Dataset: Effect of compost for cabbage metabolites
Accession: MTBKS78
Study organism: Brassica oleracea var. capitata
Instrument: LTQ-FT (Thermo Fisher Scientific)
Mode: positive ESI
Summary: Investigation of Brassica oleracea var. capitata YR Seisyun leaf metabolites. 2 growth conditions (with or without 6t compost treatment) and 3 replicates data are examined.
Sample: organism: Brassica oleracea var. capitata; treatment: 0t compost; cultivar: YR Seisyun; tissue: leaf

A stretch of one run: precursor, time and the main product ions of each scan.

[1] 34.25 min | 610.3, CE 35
Vs, > 50 %: 397.3 448.2. S, 15–50 %: 398.3 449.2 577.3. M, 4–15 %: 195.1 365.3 368.2 436.2 578.3.

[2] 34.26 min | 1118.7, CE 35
Vs, > 50 %: 531.1 956.1 1012.3 1064.1 1100.2. S, 15–50 %: 393.4 662.4 794.2 936.9 989.3.

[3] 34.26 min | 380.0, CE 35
Vs, > 50 %: 311.9.

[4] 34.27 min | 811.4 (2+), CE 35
Vs, > 50 %: 680.1 736.3 737.0. S, 15–50 %: 666.0 722.7 788.1 1164.5 1165.6. M, 4–15 %: 793.2 1065.5.

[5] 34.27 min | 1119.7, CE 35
Vs, > 50 %: 692.5 828.4 866.3 957.9 971.5 1027.2 1101.9. S, 15–50 %: 939.5 977.3 1053.6.

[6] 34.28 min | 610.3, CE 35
Vs, > 50 %: 397.2 448.2. S, 15–50 %: 195.1 398.2 449.2 577.3. M, 4–15 %: 365.2 368.2 436.1 578.4.

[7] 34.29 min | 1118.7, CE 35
Vs, > 50 %: 795.3 798.2 876.6 902.3 1048.0. S, 15–50 %: 1005.7 1015.7 1060.6 1064.3 1088.7.

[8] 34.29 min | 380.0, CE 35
Vs, > 50 %: 311.9.

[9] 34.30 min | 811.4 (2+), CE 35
Vs, > 50 %: 736.7. S, 15–50 %: 666.5 680.0 680.6 737.4 788.5 1165.5. M, 4–15 %: 722.8 793.7 1164.5.

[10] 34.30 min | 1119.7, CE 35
Vs, > 50 %: 375.2 605.4 795.1 957.2 972.1 989.4. S, 15–50 %: 633.8 1021.4 1055.4 1086.8.

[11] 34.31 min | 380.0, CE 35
Vs, > 50 %: 311.9.

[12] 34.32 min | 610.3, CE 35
Vs, > 50 %: 397.2 448.2. S, 15–50 %: 195.1 398.2 449.3 577.2. M, 4–15 %: 365.2 368.2 436.2 578.2.
